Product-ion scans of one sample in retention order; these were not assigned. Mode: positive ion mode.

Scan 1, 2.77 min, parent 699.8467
VS (>70%): [229.1540]
S (30-70%): [699.8479]
M (10-30%): [129.1027, 230.1592]
W (<10%): [253.0916, 189.0878, 458.2249, 636.2774, 183.1510, 383.1954, 272.0872, 120.0799, 357.2517, 86.0983, 252.1054, 612.2841, 640.2738, 644.0064, 84.0815]

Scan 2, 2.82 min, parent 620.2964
VS (>70%): [540.0057]
S (30-70%): [477.9896, 558.0166]
M (10-30%): [475.9930, 393.9706, 455.9875, 413.9766, 415.9731, 541.0075]
W (<10%): [331.9544, 351.9607, 457.9842, 353.9543, 289.9435, 120.0808, 559.0206, 478.9857, 373.9642, 333.9507, 391.9745, 329.9571, 290.9272]

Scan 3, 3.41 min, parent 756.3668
VS (>70%): [756.3658]
M (10-30%): [136.0772, 86.0963, 742.3696, 599.7846, 187.1075]
W (<10%): [456.2844, 215.1373, 674.8267, 510.7681, 699.8228, 110.0720, 272.1627, 635.3011, 742.8687, 747.8948, 532.2688, 129.0634, 754.4521, 229.1194, 201.0868, 447.2254]

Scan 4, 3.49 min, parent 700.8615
VS (>70%): [229.1543]
M (10-30%): [183.1498, 249.1594, 136.0754, 316.1868, 230.1568]
W (<10%): [211.1444, 277.1553, 396.2233, 374.2104, 282.1821, 185.0929, 129.1012, 567.2891, 70.0661, 157.0969, 341.1672, 120.0827, 250.1623, 599.2572, 448.7159, 357.1562]

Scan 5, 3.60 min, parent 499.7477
VS (>70%): [201.1231]
S (30-70%): [136.0763]
M (10-30%): [217.0812, 278.1546, 380.1454, 141.1031, 202.1278, 156.1005, 147.1147, 251.1028]
W (<10%): [183.1145, 279.0990, 229.1186, 391.2393, 86.0979, 130.0859, 189.0866, 249.1578, 120.0793, 217.1371, 129.1039, 137.0785]

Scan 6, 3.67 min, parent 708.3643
VS (>70%): [229.1553]
M (10-30%): [136.0744, 183.1492, 120.0809, 249.1597, 230.1601, 277.1551]
W (<10%): [116.0719, 396.2178, 211.1454, 316.1902, 282.1791, 400.1672, 681.3220, 567.2967, 185.0926, 426.1998, 187.1113, 351.1171, 376.1855, 278.1583]

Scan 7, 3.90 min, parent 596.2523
VS (>70%): [462.2646]
S (30-70%): [337.2507, 463.2675]
M (10-30%): [319.2398, 126.0211, 338.2543, 227.1415, 208.0629]
W (<10%): [464.2668, 480.2742, 213.1622, 199.1477, 209.1314, 227.1770, 320.2430, 241.1932, 159.1152, 352.1575, 295.2395, 185.1307, 229.1576, 225.1613]

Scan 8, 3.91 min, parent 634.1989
VS (>70%): [536.2318]
S (30-70%): [537.2344]
M (10-30%): [227.1736, 199.1786]
W (<10%): [554.2410, 538.2325, 326.2414, 86.0963, 136.0748, 555.2496, 518.2206, 228.1782, 539.2355, 185.1635, 213.1601, 171.1489, 284.1367, 500.2113]

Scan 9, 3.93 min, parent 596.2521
VS (>70%): [462.2639]
S (30-70%): [337.2504, 463.2671]
M (10-30%): [319.2396, 126.0209, 227.1412, 338.2533, 208.0616]
W (<10%): [464.2654, 480.2741, 213.1624, 209.1314, 199.1475, 227.1770, 320.2429, 241.1932, 159.1158, 295.2395, 229.1571, 185.1311, 352.1555, 225.1613]

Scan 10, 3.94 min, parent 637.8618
VS (>70%): [537.2346, 536.2323]
S (30-70%): [542.2501, 538.2292]
M (10-30%): [227.1750, 199.1787, 522.2398, 555.2438, 524.2411, 539.2351, 543.2525]
W (<10%): [484.2414, 148.0017, 520.2661, 326.2446, 540.2274, 506.2282, 554.2423, 86.0966, 337.2466, 219.1319, 502.2556]

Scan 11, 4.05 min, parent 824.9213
VS (>70%): [203.1029]
M (10-30%): [229.1535, 311.1375, 286.1726, 442.1797, 86.0968, 204.1068, 283.1398, 316.1888, 658.3256, 136.0737]
W (<10%): [658.8281, 385.2390, 155.0826, 513.2552, 157.0946, 541.2471, 598.2778, 593.2832, 236.1032, 254.1132, 167.0843]

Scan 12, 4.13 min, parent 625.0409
VS (>70%): [622.0290]
M (10-30%): [623.0315, 540.0057]
W (<10%): [477.9901, 558.0169, 475.9932, 393.9714]

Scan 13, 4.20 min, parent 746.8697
VS (>70%): [203.1024]
M (10-30%): [204.1054]
W (<10%): [86.0971, 169.0983, 316.1771, 185.0927, 722.3187, 70.0656, 120.0802, 236.1036, 678.3225, 141.0998, 531.2592, 217.1343, 346.1814, 173.1248, 254.1144, 460.2223, 272.1232, 245.1280, 514.7241, 515.2279]

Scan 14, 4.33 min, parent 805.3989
VS (>70%): [120.0810, 215.1029]
S (30-70%): [187.1074, 362.1723]
M (10-30%): [717.3231, 233.1634, 554.2575, 261.1565, 216.1053, 262.1506, 363.1738, 121.0831, 698.3521, 317.1520]
W (<10%): [802.9620, 425.2138, 718.3288, 136.0786, 532.2799, 796.8966, 475.2567, 175.1222]

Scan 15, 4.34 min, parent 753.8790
VS (>70%): [217.1191]
M (10-30%): [320.1222, 218.1220, 318.1825, 159.0907, 120.0797, 301.1537]
W (<10%): [86.0976, 141.1019, 405.2198, 235.1132, 263.1026, 346.1769, 70.0667, 406.2236, 199.1060, 367.1931, 478.1995, 321.1296, 607.2936, 619.2933, 169.0976]

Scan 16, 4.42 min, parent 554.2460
VS (>70%): [554.2472]
M (10-30%): [536.2328]
W (<10%): [148.0038, 413.2666, 518.2200, 537.2376]

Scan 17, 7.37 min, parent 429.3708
VS (>70%): [165.0909]
W (<10%): [371.1943, 137.1013, 357.2315, 355.2148, 166.0937, 205.1240]

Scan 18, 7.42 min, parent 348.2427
VS (>70%): [311.1908]
S (30-70%): [329.2003]
M (10-30%): [149.0115, 130.9995, 312.1948, 223.0492, 167.0226, 330.2033, 112.0276, 293.1764]
W (<10%): [107.0838, 193.1159, 230.1335, 333.1902]

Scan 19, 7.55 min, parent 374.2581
VS (>70%): [337.2042]
S (30-70%): [149.0112, 131.0018]
M (10-30%): [112.0279, 167.0233, 338.2073, 319.1931, 355.2109, 223.0497]
W (<10%): [95.0844, 263.2398, 206.1210, 81.0698, 197.1227, 67.0543, 109.1000, 121.0324, 339.2157, 93.0687, 93.0206, 121.0999, 147.1150]

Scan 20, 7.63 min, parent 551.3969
VS (>70%): [374.2584]
S (30-70%): [337.2048, 374.7597, 197.1195, 206.1247]
M (10-30%): [149.0120, 131.0012, 243.1430, 319.1951, 375.2615, 338.2092, 355.2169, 167.0226]
W (<10%): [263.2367, 337.2732, 393.2317, 223.0492, 123.1171, 95.0860, 109.1015, 375.7626, 339.2100]

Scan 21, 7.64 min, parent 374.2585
VS (>70%): [337.2050]
M (10-30%): [131.0019, 149.0126, 319.1938, 338.2095, 355.2142, 167.0227]
W (<10%): [197.1198, 206.1252, 95.0858, 263.2380, 320.1972, 81.0700, 109.0999, 245.2270, 123.1168, 356.2188, 147.1146, 337.2752, 107.0852, 223.0484, 149.1327]

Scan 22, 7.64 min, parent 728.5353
VS (>70%): [377.2668, 374.2582]
S (30-70%): [374.7600]
M (10-30%): [378.2704, 375.2612]
W (<10%): [337.2059, 206.1245, 197.1197, 243.1432, 375.7623, 393.2314, 376.2560, 263.2367]

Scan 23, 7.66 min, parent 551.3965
VS (>70%): [337.2048, 374.2572]
S (30-70%): [374.7600, 206.1249, 197.1196]
M (10-30%): [149.0126, 338.2088, 243.1436, 319.1947, 131.0034, 355.2174, 393.2297, 167.0203, 263.2375, 337.2750]
W (<10%): [375.2591, 137.1327, 215.1320, 223.0486, 95.0848, 376.2584, 245.2267]

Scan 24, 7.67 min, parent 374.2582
VS (>70%): [337.2050]
S (30-70%): [149.0119, 131.0022]
M (10-30%): [167.0220, 338.2069, 355.2140, 319.1943]
W (<10%): [81.0707, 197.1176, 119.0849, 320.2033, 107.0847, 121.1008, 123.1188, 356.2220, 95.0863, 93.0693, 109.1016, 339.2046, 149.1324, 341.2002, 112.0283]

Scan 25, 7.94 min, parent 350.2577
VS (>70%): [331.2173]
S (30-70%): [313.2058]
M (10-30%): [149.0125, 131.0008, 112.0271, 223.0488, 332.2163, 167.0229, 314.2091]
W (<10%): [295.1907, 121.0354, 95.0880]

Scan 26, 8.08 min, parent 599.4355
VS (>70%): [337.2056]
M (10-30%): [338.2085, 319.1947, 355.2162]
W (<10%): [320.1969, 339.2144]

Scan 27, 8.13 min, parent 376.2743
VS (>70%): [339.2201]
S (30-70%): [357.2296, 149.0114]
M (10-30%): [340.2246, 130.9994, 223.0462, 321.2062, 167.0216]
W (<10%): [112.0279, 244.1561, 322.2159, 109.1006, 93.0196, 121.0320]

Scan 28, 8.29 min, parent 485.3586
VS (>70%): [485.3596]
W (<10%): [363.2156]

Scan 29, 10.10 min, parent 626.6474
VS (>70%): [623.0311, 624.0349]
M (10-30%): [541.0089]
W (<10%): [625.0380, 478.9939, 542.0073, 540.0057, 559.0203, 622.0278, 477.9872, 414.9769, 560.0211, 456.9875, 480.0014, 457.9995, 476.9996, 455.9863, 415.9771]

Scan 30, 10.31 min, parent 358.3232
VS (>70%): [219.1759]
M (10-30%): [220.1772, 343.2988, 161.0959]
W (<10%): [203.1453, 273.2229, 217.1559, 301.2528, 205.1600]

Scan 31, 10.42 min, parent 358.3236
VS (>70%): [219.1742]
M (10-30%): [343.2971, 220.1786, 203.1434]
W (<10%): [273.2208, 205.1577, 161.0938, 163.1116, 115.9635, 217.1568, 221.1808]

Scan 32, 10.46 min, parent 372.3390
VS (>70%): [233.1892]
M (10-30%): [217.1586, 234.1973]
W (<10%): [218.1618, 189.1275, 177.1227]

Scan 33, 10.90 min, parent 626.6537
VS (>70%): [623.0331]
S (30-70%): [624.0356]
M (10-30%): [541.0104, 190.9025]
W (<10%): [625.0378, 622.0284, 540.0096, 476.9989, 560.0140, 456.9876, 542.0128, 191.8992, 415.9712, 478.9998, 289.9502, 478.0031, 414.9786, 331.9543]

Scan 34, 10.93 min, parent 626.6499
VS (>70%): [623.0313, 624.0344]
M (10-30%): [190.9028, 541.0161]
W (<10%): [477.9902, 559.0115, 625.0457, 542.0159, 622.0337, 476.9905, 394.9766, 191.9067, 354.9520, 478.9916]

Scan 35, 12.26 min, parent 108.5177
VS (>70%): [99.9480]
S (30-70%): [90.9484, 87.0041]
M (10-30%): [72.9375, 96.0077]
W (<10%): [100.9434, 97.0109, 57.9360, 88.0058, 89.9396]

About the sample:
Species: Mus musculus
MS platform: impact
Method: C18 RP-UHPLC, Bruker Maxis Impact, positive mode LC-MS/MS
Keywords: GNPS, Metabolomics, mus musculus
Repository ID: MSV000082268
